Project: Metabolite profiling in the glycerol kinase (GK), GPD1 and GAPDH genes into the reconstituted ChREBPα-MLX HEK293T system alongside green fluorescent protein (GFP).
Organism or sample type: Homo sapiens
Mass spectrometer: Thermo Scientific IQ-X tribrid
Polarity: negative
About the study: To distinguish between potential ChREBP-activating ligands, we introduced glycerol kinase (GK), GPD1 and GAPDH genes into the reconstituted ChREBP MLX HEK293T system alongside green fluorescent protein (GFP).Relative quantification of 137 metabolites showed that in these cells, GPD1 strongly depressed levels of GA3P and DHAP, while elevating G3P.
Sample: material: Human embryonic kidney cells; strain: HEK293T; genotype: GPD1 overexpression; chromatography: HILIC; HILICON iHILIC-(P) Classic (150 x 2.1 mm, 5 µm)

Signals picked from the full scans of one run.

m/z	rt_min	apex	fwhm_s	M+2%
126.056	5.83	1.5e4	11	-
415.089	5.85	4.6e4	11	-
432.162	5.85	4.1e4	9	-
193.017	5.85	2.1e4	14	-
295.097	5.85	2.0e4	9	-
142.973	5.85	1.8e4	16	-
140.976	5.85	1.7e4	17	-
254.038	5.88	1.8e5	14	17
311.115	5.88	1.7e5	11	-
310.119	5.88	4.4e4	11	-
187.042	5.88	3.0e4	12	-
208.939	5.88	1.7e4	9	-
152.999	5.88	1.6e4	9	-
364.889	5.88	1.4e4	31	-
292.104	5.91	1.2e5	8	-
226.083	5.91	7.9e4	8	-
171.066	5.91	5.3e4	9	-
177.057	5.91	5.3e4	9	-
228.010	5.91	4.7e4	11	-
152.048	5.91	4.5e4	6	-
242.043	5.91	2.9e4	9	-
171.041	5.91	2.6e4	11	-
414.093	5.91	2.5e4	11	-
352.088	5.91	2.3e4	11	-
202.120	5.91	2.2e4	11	-
252.088	5.91	2.2e4	9	-
230.007	5.91	1.8e4	11	-
388.172	5.91	1.7e4	8	-
227.092	5.91	1.4e4	6	-
213.034	5.91	1.4e4	12	-
216.099	5.93	8.0e4	8	-
332.016	5.93	6.7e4	12	-
165.019	5.93	6.0e4	8	-
450.173	5.93	5.2e4	8	-
259.059	5.93	5.1e4	12	36
404.167	5.93	4.4e4	20	-
276.126	5.93	3.8e4	5	-
265.015	5.93	3.0e4	6	-
217.108	5.93	3.0e4	8	-
215.092	5.93	2.4e4	8	-
340.998	5.93	2.3e4	9	-
385.118	5.93	2.3e4	12	-
296.007	5.93	2.2e4	20	-
493.067	5.93	2.2e4	12	-
410.989	5.93	1.9e4	14	-
445.194	5.93	1.5e4	6	-
255.110	5.93	1.5e4	14	-
175.072	5.96	2.1e5	11	-
286.912	5.96	1.8e5	34	-
232.925	5.96	1.1e5	35	-
288.909	5.96	7.2e4	35	-
187.061	5.96	5.2e4	8	-
378.097	5.96	4.1e4	6	-
143.071	5.96	3.0e4	8	-
277.086	5.96	2.9e4	12	-
287.911	5.96	2.8e4	34	-
440.144	5.96	2.5e4	21	-
270.898	5.96	2.5e4	12	-
356.146	5.96	2.4e4	6	-
259.076	5.96	2.3e4	8	-
285.120	5.96	1.9e4	8	-
330.167	5.96	1.9e4	11	-
263.055	5.96	1.9e4	6	-
254.103	5.96	1.8e4	17	-
329.147	5.96	1.7e4	11	-
214.049	5.96	1.7e4	12	-
724.325	5.96	1.6e4	8	-
413.204	5.96	1.5e4	11	-
373.984	5.96	1.5e4	19	-
315.131	5.98	3.4e4	8	-
336.898	5.98	3.4e4	9	-
209.994	5.98	2.4e4	8	-
174.041	5.98	2.3e4	9	-
346.056	5.98	2.1e4	9	-
548.203	5.98	2.0e4	6	-
211.991	5.98	1.7e4	8	-
228.088	5.98	1.4e4	9	-
268.901	6.01	5.3e4	11	-
150.886	6.01	1.7e4	14	-
333.999	6.01	1.4e4	6	-
386.114	6.03	1.1e5	8	-
293.114	6.03	1.1e5	8	-
78.986	6.03	6.0e4	9	-
194.906	6.03	5.0e4	11	-
127.051	6.03	5.0e4	8	-
502.215	6.03	4.6e4	8	-
216.010	6.03	3.5e4	6	-
362.102	6.03	3.0e4	6	-
111.056	6.03	2.8e4	8	-
129.067	6.03	2.8e4	13	-
249.055	6.03	2.5e4	8	-
349.125	6.03	1.7e4	6	-
260.089	6.06	9.0e4	9	-
238.039	6.06	4.9e4	14	-
201.124	6.06	4.5e4	6	-
299.136	6.06	2.8e4	10	-
110.061	6.06	2.4e4	8	-
232.082	6.08	5.7e4	7	-
293.068	6.11	2.4e5	6	-
81.046	6.11	2.4e5	9	-
302.105	6.11	2.3e5	9	-
206.067	6.11	2.2e5	9	-
237.124	6.11	1.9e5	10	-
218.103	6.11	1.9e5	15	-
169.834	6.11	1.8e5	7	-
191.020	6.11	1.8e5	12	-
338.082	6.11	1.8e5	9	34
227.104	6.11	1.8e5	9	-
125.036	6.11	1.7e5	9	-
132.030	6.11	1.5e5	7	-
160.842	6.11	1.5e5	12	-
167.837	6.11	1.4e5	12	-
162.839	6.11	1.3e5	6	-
197.808	6.11	1.3e5	6	-
185.022	6.11	1.3e5	7	-
195.811	6.11	1.1e5	6	-
305.081	6.11	1.1e5	6	-
279.099	6.11	1.1e5	9	-
171.831	6.11	1.1e5	7	-
207.978	6.11	9.3e4	12	-
273.098	6.11	8.7e4	6	-
158.046	6.11	8.5e4	6	-
297.004	6.11	7.6e4	4	-
209.976	6.11	7.2e4	12	-
217.083	6.11	7.1e4	17	-
292.072	6.11	6.7e4	6	-
276.109	6.11	6.3e4	7	-
290.070	6.11	6.2e4	4	-
301.109	6.11	6.1e4	7	-
327.181	6.11	6.1e4	10	-
231.087	6.11	6.0e4	6	-
309.171	6.11	5.9e4	6	-
221.066	6.11	5.5e4	6	-
199.061	6.11	5.5e4	6	-
155.071	6.11	5.1e4	6	-
263.113	6.11	5.1e4	4	-
171.066	6.11	5.0e4	12	-
201.077	6.11	4.8e4	6	-
199.805	6.11	4.7e4	6	-
247.082	6.11	4.6e4	6	-
168.836	6.11	4.6e4	6	-
316.151	6.11	4.4e4	9	-
230.078	6.11	4.4e4	13	-
170.833	6.11	4.2e4	18	-
417.179	6.11	4.0e4	6	-
259.082	6.11	4.0e4	7	-
162.041	6.11	3.9e4	9	-
170.997	6.11	3.9e4	24	-
229.108	6.11	3.8e4	10	-
111.009	6.11	3.7e4	13	-
150.023	6.11	3.7e4	10	-
164.837	6.11	3.7e4	16	-
293.081	6.11	3.4e4	6	-
308.187	6.11	3.1e4	10	-
328.151	6.11	3.1e4	13	-
239.140	6.11	3.1e4	9	-
219.087	6.11	3.0e4	6	-
259.118	6.11	2.8e4	6	-
196.065	6.11	2.8e4	13	-
140.072	6.11	2.6e4	7	-
140.035	6.11	2.4e4	10	-
173.829	6.11	2.4e4	6	-
300.749	6.11	2.4e4	4	-
178.018	6.11	2.3e4	6	-
271.082	6.11	2.3e4	6	-
163.061	6.11	2.2e4	9	-
185.082	6.11	2.2e4	12	-
397.059	6.11	2.1e4	6	-
212.093	6.11	1.9e4	16	-
202.072	6.11	1.9e4	7	-
308.098	6.11	1.8e4	19	-
285.098	6.11	1.8e4	7	-
505.215	6.11	1.8e4	6	-
244.119	6.11	1.7e4	9	-
172.830	6.11	1.7e4	7	-
318.979	6.11	1.6e4	6	-
205.072	6.11	1.5e4	7	-
331.126	6.11	1.4e4	10	-
118.051	6.13	2.1e5	9	-
232.065	6.13	2.0e5	13	-
147.030	6.13	1.4e5	13	-
126.031	6.13	1.4e5	6	-
215.055	6.13	1.3e5	12	-
136.863	6.13	1.1e5	15	-
135.895	6.13	1.1e5	15	-
295.007	6.13	1.0e5	6	-
130.051	6.13	9.5e4	10	-
115.053	6.13	9.4e4	7	-
274.999	6.13	7.7e4	6	-
130.957	6.13	7.5e4	6	-
98.025	6.13	7.1e4	15	-
265.148	6.13	6.7e4	24	-
189.077	6.13	6.6e4	13	-
87.045	6.13	6.5e4	12	-
239.023	6.13	6.0e4	6	-
256.989	6.13	5.9e4	6	-
150.033	6.13	4.3e4	12	-
221.012	6.13	4.1e4	10	-
337.085	6.13	4.0e4	7	-
133.014	6.13	3.9e4	18	-
132.954	6.13	3.6e4	12	-
86.025	6.13	3.2e4	7	-
188.075	6.13	3.1e4	10	-
102.056	6.13	3.0e4	12	-
131.071	6.13	2.5e4	6	-
117.056	6.13	2.4e4	16	-
257.103	6.13	2.3e4	12	-
265.038	6.13	2.2e4	6	-
243.087	6.13	2.1e4	19	-
186.077	6.13	2.0e4	16	-
572.257	6.13	1.9e4	6	-
127.076	6.16	2.4e4	15	-
318.061	6.16	2.2e4	10	-
261.098	6.16	1.7e4	6	-
272.150	6.16	1.5e4	18	-
217.046	6.18	2.4e4	13	-
290.099	6.20	2.0e5	10	-
248.973	6.20	1.8e5	6	-
317.099	6.20	1.7e5	6	-
337.095	6.20	1.3e5	6	-
273.109	6.20	1.1e5	7	-
132.900	6.20	6.9e4	15	-
166.009	6.20	5.1e4	9	-
104.035	6.20	4.5e4	9	-
107.035	6.20	4.3e4	15	-
282.084	6.20	4.2e4	12	-
187.042	6.20	3.6e4	12	-
110.025	6.20	3.3e4	9	-
270.812	6.20	3.2e4	7	-
152.883	6.20	3.1e4	13	-
122.025	6.20	2.9e4	9	-
279.039	6.20	2.7e4	19	-
153.030	6.20	2.6e4	12	-
151.026	6.20	2.6e4	7	-
90.936	6.20	2.5e4	12	-
103.015	6.20	2.3e4	15	-
116.035	6.23	2.4e5	15	-
209.066	6.23	2.1e5	6	-
110.899	6.23	2.1e5	16	-
259.130	6.23	2.1e5	9	-
126.031	6.23	2.0e5	6	-
275.070	6.23	2.0e5	6	-
193.013	6.23	1.6e5	6	-
178.051	6.23	1.6e5	13	-
277.073	6.23	1.4e5	7	-
118.992	6.23	1.4e5	13	-
88.004	6.23	1.4e5	13	-
162.982	6.23	1.2e5	15	-
112.999	6.23	1.1e5	13	-
114.031	6.23	1.1e5	7	-
85.029	6.23	1.1e5	7	-
217.017	6.23	1.1e5	12	-
88.040	6.23	1.0e5	12	-
205.052	6.23	1.0e5	7	-
258.056	6.23	9.9e4	7	-
126.905	6.23	9.5e4	15	-
85.004	6.23	9.1e4	12	-
133.052	6.23	9.0e4	15	-
127.015	6.23	9.0e4	13	-
158.082	6.23	8.8e4	13	-
290.775	6.23	7.9e4	9	-
110.097	6.23	7.2e4	13	-
302.066	6.23	7.2e4	15	-
125.024	6.23	7.0e4	13	-
240.088	6.23	6.5e4	6	-
361.007	6.23	6.4e4	10	-
206.013	6.23	6.3e4	7	-
205.083	6.23	6.3e4	9	-
112.040	6.23	5.8e4	13	-
195.010	6.23	5.5e4	6	-
246.109	6.23	5.4e4	9	-
129.019	6.23	5.3e4	15	-
197.093	6.23	5.1e4	7	-
103.040	6.23	5.0e4	15	-
269.088	6.23	4.9e4	7	-
397.116	6.23	4.3e4	7	-
203.092	6.23	4.2e4	9	-
217.108	6.23	4.1e4	12	-
317.081	6.23	4.1e4	13	-
422.178	6.23	4.0e4	12	-
204.087	6.23	3.9e4	9	-
137.892	6.23	3.8e4	13	-
189.052	6.23	3.8e4	6	-
248.054	6.23	3.8e4	12	-
84.009	6.23	3.7e4	7	-
212.023	6.23	3.4e4	6	-
109.077	6.23	3.4e4	7	-
231.081	6.23	3.3e4	7	-
99.045	6.23	3.1e4	13	-
96.009	6.23	2.7e4	13	-
156.066	6.23	2.7e4	15	-
357.050	6.23	2.7e4	6	-
177.040	6.23	2.6e4	13	-
229.071	6.23	2.4e4	18	-
191.056	6.23	2.4e4	12	-
204.056	6.23	2.0e4	10	-
267.071	6.23	1.9e4	7	-
283.030	6.25	2.4e5	9	-
322.083	6.25	1.5e5	7	-
74.025	6.25	1.1e5	15	-
126.998	6.25	1.1e5	13	-
164.012	6.25	1.0e5	15	-
76.970	6.25	1.0e5	15	-
115.040	6.25	9.0e4	15	-
99.926	6.25	8.7e4	6	-
319.006	6.25	7.9e4	9	-
144.066	6.25	6.8e4	9	-
173.057	6.25	6.5e4	9	-
185.057	6.25	5.7e4	16	-
73.029	6.25	5.4e4	16	-
158.034	6.25	4.8e4	6	-
282.033	6.25	4.4e4	10	-
99.009	6.25	4.0e4	10	-
217.020	6.25	3.9e4	16	-
156.030	6.25	3.4e4	15	-
140.010	6.25	3.4e4	9	-
112.015	6.25	3.1e4	16	-
138.019	6.25	2.9e4	7	-
215.869	6.25	2.8e4	10	-
321.004	6.25	2.7e4	15	-
167.046	6.25	2.5e4	7	-
82.030	6.25	2.3e4	7	-
195.976	6.25	2.2e4	7	-
241.029	6.25	2.2e4	7	-
214.201	6.25	2.2e4	12	-
109.041	6.25	2.2e4	15	-
700.189	6.25	2.2e4	12	-
138.860	6.25	2.1e4	16	-
169.061	6.25	1.8e4	9	-
360.011	6.25	1.4e4	6	-
129.032	6.25	1.4e4	24	-
222.044	6.28	2.4e5	7	-
171.077	6.28	1.6e5	7	-
228.099	6.28	8.1e4	7	-
84.045	6.28	6.5e4	6	-
72.943	6.28	6.2e4	19	-
178.054	6.28	2.5e4	6	-
161.057	6.28	2.3e4	10	-
145.062	6.30	1.6e5	7	-
279.053	6.30	1.4e5	6	-
239.004	6.30	7.0e4	9	-
128.040	6.30	6.4e4	12	-
278.056	6.30	4.4e4	6	-
291.066	6.30	4.3e4	13	-
72.993	6.30	4.3e4	10	-
128.072	6.30	4.1e4	10	-
87.973	6.30	4.1e4	13	-
89.970	6.30	3.4e4	11	-
114.020	6.30	3.4e4	10	-
165.837	6.30	2.3e4	8	-
123.949	6.30	2.2e4	13	-
161.026	6.30	2.2e4	4	-
323.125	6.30	1.9e4	4	-
238.007	6.30	1.9e4	6	-
384.098	6.32	5.8e4	6	-
232.094	6.32	5.2e4	9	-
128.892	6.32	4.9e4	12	-
132.946	6.32	4.5e4	7	-
386.114	6.32	2.8e4	6	-
175.061	6.32	1.8e4	6	-
163.840	6.32	1.8e4	8	-
376.082	6.35	6.1e4	12	-
242.115	6.35	2.5e4	8	-
784.149	6.37	1.5e5	8	-
70.946	6.37	6.2e4	12	-
283.068	6.37	4.4e4	8	-
162.041	6.37	3.8e4	6	-
201.088	6.37	3.7e4	11	-
455.097	6.37	2.1e4	6	-
357.087	6.40	7.7e4	6	-
198.954	6.40	2.5e4	8	-
125.946	6.40	2.0e4	12	-
175.072	6.43	1.1e5	6	-
140.976	6.43	4.5e4	12	-
359.103	6.43	4.1e4	6	-
202.072	6.43	2.0e4	8	-
242.080	6.43	1.7e4	6	-
161.057	6.45	1.8e5	6	-
144.030	6.45	1.8e5	6	-
342.119	6.45	7.8e4	8	-
290.088	6.45	6.6e4	9	-
181.029	6.45	5.1e4	8	-
449.188	6.45	4.0e4	8	-
220.083	6.45	3.2e4	6	-
185.022	6.45	2.7e4	8	-
401.168	6.45	2.3e4	5	-
152.996	6.48	2.4e5	6	-
115.040	6.48	2.2e5	5	-
408.162	6.48	2.1e5	8	-
75.009	6.48	1.9e5	6	-
89.028	6.48	1.7e5	16	-
253.999	6.48	1.7e5	6	-
78.959	6.48	1.7e5	6	-
171.006	6.48	1.3e5	6	-
299.038	6.48	1.3e5	5	-
88.004	6.48	1.2e5	6	-
187.061	6.48	1.0e5	6	-
282.109	6.48	9.7e4	6	-
188.068	6.48	9.6e4	6	-
144.066	6.48	9.3e4	6	-
